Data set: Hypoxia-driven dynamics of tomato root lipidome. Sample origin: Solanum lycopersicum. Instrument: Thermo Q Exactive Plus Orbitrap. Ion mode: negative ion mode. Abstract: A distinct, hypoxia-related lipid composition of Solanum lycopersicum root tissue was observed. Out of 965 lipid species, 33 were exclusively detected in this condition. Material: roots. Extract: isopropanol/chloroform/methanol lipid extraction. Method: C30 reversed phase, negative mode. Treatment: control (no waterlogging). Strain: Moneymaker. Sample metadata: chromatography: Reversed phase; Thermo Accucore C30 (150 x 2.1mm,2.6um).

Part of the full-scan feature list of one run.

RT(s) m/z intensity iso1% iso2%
1842 112.9458 2.1e5 - -
1842 113.0239 1.6e5 - -
1842 295.1818 1.1e5 - -
1842 112.9976 9.0e4 - -
1844 371.2246 4.5e5 - -
1844 354.2159 7.4e4 - -
1844 163.0391 6.2e4 - -
1845 121.0282 3.4e5 9 -
1845 187.0605 6.9e4 - -
1845 417.2299 5.6e4 - -
1847 137.0232 2.2e5 - -
1847 361.1870 1.3e5 - -
1847 271.8320 5.8e4 - -
1849 222.8109 1.0e5 - -
1849 112.9976 9.7e4 - -
1849 311.1689 8.0e4 - -
1850 232.9864 2.4e5 - -
1850 422.1856 9.5e4 - -
1850 372.2271 7.6e4 - -
1850 459.2910 6.9e4 - -
1852 201.0762 1.0e5 - -
1854 257.8568 9.1e4 - -
1855 138.0185 4.6e5 - -
1857 384.2629 2.9e5 - -
1857 112.9803 2.4e5 - -
1857 369.1938 7.4e4 - -
1857 158.8919 6.7e4 - -
1857 339.2543 5.7e4 - -
1860 277.8213 2.3e5 - -
1860 112.9973 9.1e4 - -
1860 475.1796 5.7e4 - -
1862 427.2854 6.0e4 - -
1863 100.9322 5.4e5 - -
1865 385.2660 6.0e4 - -
1866 112.9978 9.2e4 - -
1866 169.0497 8.3e4 - -
1871 180.0658 5.7e4 - -
1873 193.0864 5.5e4 - -
1875 152.0343 1.6e5 - -
1876 113.0228 3.4e5 - -
1878 500.2016 7.7e4 - -
1878 158.8920 7.4e4 - -
1878 213.1128 5.6e4 - -
1879 341.2402 1.5e5 - -
1886 112.9802 2.8e5 - -
1886 112.9450 2.7e5 - -
1891 197.0813 7.2e4 - -
1892 155.0340 6.8e4 - -
1896 112.9806 2.7e5 - -
1897 158.8921 9.2e4 - -
1901 113.0232 3.6e5 - -
1901 112.9445 2.3e5 - -
1901 211.8458 5.8e4 - -
1902 207.8363 2.2e5 - -
1902 367.9067 2.0e5 - -
1902 112.9976 9.1e4 - -
1902 212.8453 6.8e4 - -
1904 414.8973 1.3e5 - -
1904 309.2074 1.0e5 - -
1905 112.9452 2.7e5 - -
1907 208.1419 6.1e4 - -
1909 146.9224 7.7e4 - -
1910 163.8394 9.4e4 - -
1910 102.9305 8.6e4 - -
1910 166.0501 6.7e4 - -
1912 528.8745 9.6e4 - -
1912 348.8858 5.7e4 - -
1913 210.9159 1.3e5 - -
1913 519.1724 8.6e4 - -
1913 243.8534 6.4e4 - -
1913 322.8147 5.4e4 - -
1915 100.9245 3.1e5 - -
1915 101.9323 2.9e5 - -
1915 176.9124 2.0e5 - -
1915 189.9204 1.3e5 - -
1915 157.9000 1.2e5 - -
1915 139.0058 8.8e4 - -
1915 242.0822 8.6e4 - -
1915 236.0826 8.2e4 - -
1915 313.9714 7.9e4 - -
1915 163.1117 7.0e4 - -
1915 251.8853 6.7e4 - -
1915 217.8535 6.7e4 - -
1915 260.9163 6.4e4 - -
1915 183.1019 5.7e4 - -
1915 116.9314 5.6e4 - -
1915 195.0850 5.4e4 - -
1917 280.8984 3.2e5 - -
1917 216.8534 2.5e5 - -
1917 117.9178 2.3e5 - -
1917 194.9237 1.5e5 - -
1917 397.8891 7.6e4 - -
1917 183.8971 5.7e4 - -
1917 199.8504 5.4e4 - -
1918 145.9225 4.8e5 14 15
1918 114.9327 4.0e5 - -
1918 160.9729 2.8e5 - -
1918 213.9102 2.5e5 15 -
1918 345.9092 1.8e5 - -
1918 336.8558 1.7e5 - -
